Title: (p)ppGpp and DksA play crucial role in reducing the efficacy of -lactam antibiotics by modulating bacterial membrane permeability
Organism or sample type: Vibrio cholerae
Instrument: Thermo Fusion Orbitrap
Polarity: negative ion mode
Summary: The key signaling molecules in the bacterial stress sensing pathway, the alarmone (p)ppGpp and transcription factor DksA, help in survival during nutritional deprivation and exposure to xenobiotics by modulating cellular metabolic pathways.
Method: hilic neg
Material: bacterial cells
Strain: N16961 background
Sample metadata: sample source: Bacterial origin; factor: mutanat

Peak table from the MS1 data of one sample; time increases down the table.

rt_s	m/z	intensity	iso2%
285	191.0561	5.2e3	-
285	581.8093	5.0e3	-
285	92.0252	4.8e3	-
287	152.9862	1.7e4	-
287	478.7007	1.1e4	-
287	462.7268	7.5e3	-
287	143.0348	7.4e3	-
287	704.4933	6.7e3	-
289	174.9779	2.9e4	-
289	390.7914	1.4e4	-
289	474.0438	1.3e4	-
289	338.1095	1.1e4	-
289	297.0829	6.9e3	-
289	614.5864	5.7e3	-
289	612.5892	5.7e3	-
289	131.0842	4.8e3	-
290	273.0020	5.2e4	-
290	257.0281	2.2e4	-
290	277.8610	2.0e4	-
290	400.1112	1.9e4	-
290	202.9729	1.7e4	-
290	412.8854	1.5e4	-
290	304.8378	1.5e4	-
290	480.6978	1.5e4	-
290	267.0737	1.3e4	-
290	285.0230	1.2e4	-
290	524.7740	1.2e4	-
290	388.7939	1.2e4	-
290	175.0247	1.2e4	-
290	486.8180	1.1e4	-
290	488.8155	1.1e4	-
290	264.8847	1.1e4	-
290	230.9052	9.8e3	-
290	526.7715	9.2e3	-
290	450.8413	8.7e3	-
290	160.0614	7.6e3	-
290	689.8571	7.2e3	-
290	360.7992	6.3e3	-
290	380.7678	5.5e3	-
290	154.9751	5.2e3	-
290	687.8598	4.9e3	-
292	218.9469	5.4e4	-
292	200.0564	4.3e4	-
292	338.9528	4.1e4	-
292	404.9036	3.9e4	-
292	332.9922	3.9e4	-
292	279.8581	2.2e4	-
292	314.8616	2.1e4	-
292	376.9087	1.8e4	-
292	316.8587	1.7e4	-
292	462.8624	1.1e4	-
292	464.7239	1.0e4	-
292	244.9397	9.3e3	-
292	360.9348	9.1e3	-
292	414.8829	8.6e3	-
292	283.9218	8.1e3	-
292	200.9497	7.7e3	-
292	245.9659	7.6e3	-
292	266.8818	7.3e3	-
292	538.7922	7.2e3	-
292	588.8814	6.4e3	-
292	396.9115	6.1e3	-
292	281.8552	6.1e3	-
292	549.9734	6.0e3	-
292	508.8001	5.9e3	-
292	214.9965	5.7e3	-
292	392.7887	5.6e3	-
292	340.9509	5.6e3	-
292	241.8843	5.2e3	-
292	389.9901	5.0e3	-
294	355.9479	4.6e4	-
294	332.8327	3.8e4	-
294	240.9289	3.3e4	-
294	166.9961	2.5e4	-
294	428.1062	2.0e4	-
294	388.9297	1.8e4	-
294	350.9737	1.7e4	-
294	478.8362	1.6e4	-
294	334.8302	1.3e4	-
294	613.9275	1.1e4	-
294	242.9261	1.1e4	-
294	313.0179	1.0e4	-
294	466.0620	1.0e4	-
294	554.6305	9.6e3	-
294	538.6566	8.6e3	-
294	628.6992	8.0e3	-
294	280.9473	7.8e3	-
294	550.9253	7.8e3	-
294	556.6278	7.7e3	-
294	438.0672	7.1e3	-
294	117.0309	6.0e3	-
296	330.8355	5.0e4	-
296	406.7653	2.5e4	-
296	404.7680	2.2e4	-
296	366.1043	2.0e4	-
296	220.9439	1.7e4	-
296	502.0388	1.5e4	-
296	408.7627	1.3e4	-
296	283.0818	1.3e4	-
296	554.7663	1.3e4	-
296	269.8793	1.3e4	-
296	552.7690	1.2e4	-
296	406.9017	1.1e4	-
296	536.7950	1.1e4	-
296	480.8339	9.4e3	-
296	305.8560	8.0e3	-
296	541.9920	7.8e3	-
296	325.0778	7.7e3	-
296	540.6538	7.6e3	-
296	615.9248	7.3e3	-
296	524.0208	6.7e3	-
296	307.8530	6.6e3	-
296	184.9682	6.0e3	-
296	504.0360	5.7e3	-
296	364.0877	5.1e3	-
297	227.9368	3.6e4	-
297	380.0616	2.9e4	-
297	429.0209	2.3e4	-
297	466.9767	1.9e4	-
297	539.9947	1.8e4	-
297	187.0724	1.7e4	-
297	482.6952	1.1e4	-
297	540.9093	1.1e4	-
297	266.9318	1.1e4	-
297	401.0259	9.8e3	-
297	271.8764	7.8e3	-
297	720.4908	7.1e3	-
297	612.7249	6.4e3	-
297	329.0047	6.4e3	-
297	228.9370	5.7e3	-
297	614.8418	5.4e3	-
297	175.0724	5.2e3	-
299	318.9759	4.4e4	-
299	394.9057	1.4e4	-
299	343.0204	1.3e4	-
299	468.8382	1.0e4	-
299	303.0019	1.0e4	-
299	630.5604	6.4e3	-
299	628.5633	4.9e3	-
301	392.9085	1.6e4	-
301	320.9731	1.5e4	-
301	466.8410	1.1e4	-
301	542.7710	8.3e3	-
301	174.0124	7.4e3	-
303	146.0457	4.8e4	-
303	210.9316	1.1e4	-
305	208.9346	1.6e4	-
305	201.1245	1.4e4	-
305	213.0172	8.1e3	-
305	189.0404	6.0e3	-
305	85.0041	4.8e3	-
306	188.9717	6.8e3	-
306	268.7933	6.1e3	-
306	147.0297	5.8e3	-
306	187.1087	5.0e3	-
308	924.4876	1.5e4	-
308	363.1200	1.5e4	-
308	137.9178	8.4e3	-
308	92.0252	6.9e3	-
308	104.9537	6.6e3	-
308	290.8406	6.2e3	-
310	234.1582	1.0e4	-
310	316.7283	8.3e3	-
310	266.7961	5.6e3	-
312	330.6998	5.2e4	-
312	182.8345	5.1e4	-
312	171.0298	4.8e4	-
312	127.0399	4.6e4	-
312	166.8348	4.1e4	-
312	406.6296	3.9e4	-
312	222.9681	3.5e4	-
312	314.7259	3.1e4	-
312	119.9468	2.7e4	-
312	240.7932	2.3e4	-
312	130.8890	2.2e4	-
312	230.0671	2.2e4	-
312	466.5850	2.1e4	-
312	164.8377	2.1e4	-
312	185.0567	1.9e4	-
312	166.8365	1.9e4	-
312	150.0420	1.8e4	-
312	554.4949	1.5e4	-
312	394.6501	1.4e4	-
312	202.9604	1.4e4	-
312	320.7175	1.4e4	-
312	706.3548	1.4e4	-
312	132.9000	1.2e4	-
312	542.5153	1.2e4	-
312	300.7491	1.1e4	-
312	121.9439	1.0e4	-
312	388.6582	9.8e3	-
312	612.4542	9.2e3	-
312	544.5128	9.0e3	-
312	970.1374	9.0e3	-
312	194.9058	9.0e3	-
312	708.3518	8.5e3	-
312	674.4073	8.2e3	-
312	412.6215	8.0e3	-
312	221.9707	7.4e3	-
312	117.9285	6.8e3	-
312	226.8164	6.1e3	-
312	526.5411	5.7e3	-
312	152.9365	5.3e3	-
312	170.0238	5.3e3	-
312	710.3495	5.2e3	-
314	316.7231	5.2e4	-
314	247.0405	4.8e4	-
314	260.7615	4.7e4	-
314	318.7202	3.5e4	-
314	408.6269	3.5e4	-
314	336.6915	3.0e4	-
314	482.5595	3.0e4	-
314	480.5622	2.7e4	-
314	91.0035	2.4e4	-
314	242.7904	2.4e4	-
314	392.6526	2.2e4	-
314	259.8163	2.2e4	-
314	464.5876	2.1e4	-
314	556.4922	2.0e4	-
314	390.6552	1.9e4	-
314	558.4894	1.8e4	-
314	719.4874	1.8e4	-
314	540.5179	1.8e4	-
314	160.8435	1.6e4	-
314	161.8422	1.6e4	-
314	404.6325	1.6e4	-
314	244.7875	1.5e4	-
314	311.0999	1.4e4	-
314	688.3837	1.4e4	-
314	614.4509	1.4e4	-
314	468.5825	1.3e4	-
314	478.5650	1.2e4	-
314	538.5211	1.2e4	-
314	486.5541	1.1e4	-
314	144.8695	1.0e4	-
314	632.4221	9.6e3	-
314	686.3870	9.0e3	-
314	560.4866	8.6e3	-
314	219.8455	8.1e3	-
314	154.8686	8.1e3	-
314	717.4719	7.5e3	-
314	990.1060	7.4e3	-
314	159.8450	7.1e3	-
314	177.8447	6.7e3	-
314	292.8379	6.7e3	-
314	157.8625	5.9e3	-
314	127.0147	5.8e3	-
314	598.4775	5.5e3	-
315	227.1402	2.5e4	-
315	484.5567	2.3e4	-
315	158.8466	2.2e4	-
315	258.1461	1.8e4	-
315	410.6242	1.6e4	-
315	96.9219	1.4e4	-
315	217.1195	1.4e4	-
315	690.3809	1.3e4	-
315	616.4485	1.3e4	-
315	704.3575	1.1e4	-
315	988.1087	1.0e4	-
315	692.3778	9.8e3	-
315	745.5030	9.3e3	-
315	986.1118	9.2e3	-
315	261.8926	9.1e3	-
315	672.4102	7.5e3	-
315	628.4275	7.3e3	-
315	634.4195	6.5e3	-
315	146.9658	6.5e3	-
315	764.3137	6.4e3	-
315	670.4140	6.3e3	-
315	246.0209	6.2e3	-
315	462.5944	5.6e3	-
315	159.0661	5.3e3	-
315	216.9446	5.2e3	-
315	702.3602	5.2e3	-
315	600.4745	5.0e3	-
315	376.6788	4.9e3	-
317	173.0567	1.3e4	-
317	172.8425	1.0e4	-
317	347.0766	8.4e3	-
317	298.7520	8.0e3	-
317	118.0409	6.4e3	-
317	524.6384	5.6e3	-
317	522.5490	5.3e3	-
317	136.8629	5.2e3	-
317	151.0611	5.0e3	-
317	123.0279	4.8e3	-
319	145.0505	3.0e4	-
319	179.0381	1.7e4	-
319	452.7029	1.7e4	-
319	209.0667	1.6e4	-
319	221.9764	1.3e4	-
319	187.0098	1.1e4	-
319	526.6356	1.0e4	-
319	223.0015	9.6e3	-
319	257.0280	9.5e3	-
319	510.6616	9.4e3	-
319	176.9749	8.5e3	-
319	528.6329	8.0e3	-
319	434.7317	7.8e3	-
319	288.8638	7.4e3	-
319	512.6591	7.2e3	-
319	212.9339	6.8e3	-
319	300.7541	6.0e3	-
319	586.5916	5.4e3	-
319	206.0024	5.3e3	-
321	141.0556	5.0e4	-
321	97.0657	4.0e4	-
321	296.9341	9.9e3	-
321	194.9557	7.5e3	-
321	600.5684	7.4e3	-
321	263.8896	7.1e3	-
321	221.8425	5.0e3	-
321	266.8818	4.8e3	-
321	386.6664	4.8e3	-
322	193.8156	1.9e4	-
322	204.0336	1.8e4	-
322	159.0298	8.1e3	-
322	219.8554	6.0e3	-
322	156.8657	5.7e3	-
324	155.8655	4.1e4	-
324	253.0930	1.4e4	-
324	168.9141	1.2e4	-
324	262.7591	1.2e4	-
324	187.8610	7.5e3	-
324	618.4456	7.1e3	-
324	170.9111	6.7e3	-
324	221.8525	6.2e3	-
324	144.0665	5.8e3	-
324	213.8799	5.2e3	-
324	229.0485	5.1e3	-
326	127.0399	2.7e4	-
326	166.8331	1.0e4	-
326	630.4247	1.0e4	-
326	166.8605	9.2e3	-
326	302.7462	8.5e3	-
326	244.0675	7.5e3	-
326	310.9942	6.9e3	-
326	338.6888	6.8e3	-
326	178.9429	6.8e3	-
328	514.6735	4.0e4	-
328	477.1728	3.2e4	-
328	958.5188	2.8e4	-
328	513.6654	2.7e4	-
328	388.6639	8.2e3	-
328	136.8630	7.7e3	-
330	499.6499	5.2e4	-
330	146.0821	3.2e4	-
330	522.6709	2.8e4	-
330	239.0773	1.7e4	-
330	311.0243	1.4e4	-
330	282.8090	8.2e3	-
330	190.0042	7.9e3	-
330	326.1104	5.7e3	-
331	131.0349	3.1e4	-
331	295.0672	3.0e4	-
331	214.0488	1.3e4	-
331	134.0280	1.1e4	-
331	473.2183	7.4e3	-
331	191.0561	6.0e3	-
331	200.0331	5.7e3	-
331	314.8851	5.6e3	-
331	179.8418	5.4e3	-
333	113.0243	3.2e4	-
333	253.9994	2.5e4	-
333	242.0519	2.4e4	-
333	172.9622	2.1e4	-
333	212.9808	2.0e4	-
333	190.9332	1.7e4	-
333	225.0617	1.4e4	-
333	198.9651	8.4e3	-
333	485.6341	6.6e3	-
333	359.1198	5.9e3	-
333	216.0514	5.9e3	-
333	231.9786	4.8e3	-
335	202.9874	5.2e4	-
335	161.0454	3.9e4	-
335	143.0349	2.4e4	-
335	278.0438	1.5e4	-
335	261.9788	9.5e3	-
335	360.1302	8.9e3	-
335	327.9320	7.8e3	-
335	213.1245	7.7e3	-
335	280.8118	7.3e3	-
335	403.8620	7.3e3	-
335	173.1182	5.4e3	-
337	201.0255	5.1e4	18
337	234.9759	3.1e4	-
337	192.9586	1.9e4	-
337	163.0400	1.6e4	-
337	494.6394	1.3e4	-
337	212.0331	1.1e4	-
337	240.9523	8.3e3	-
337	304.8562	8.2e3	-
337	110.0246	4.9e3	-
337	306.8534	4.8e3	-
338	344.1829	2.8e4	-
338	203.1038	2.0e4	-
338	318.9759	1.8e4	-
338	480.6978	1.3e4	-
338	478.7006	1.0e4	-
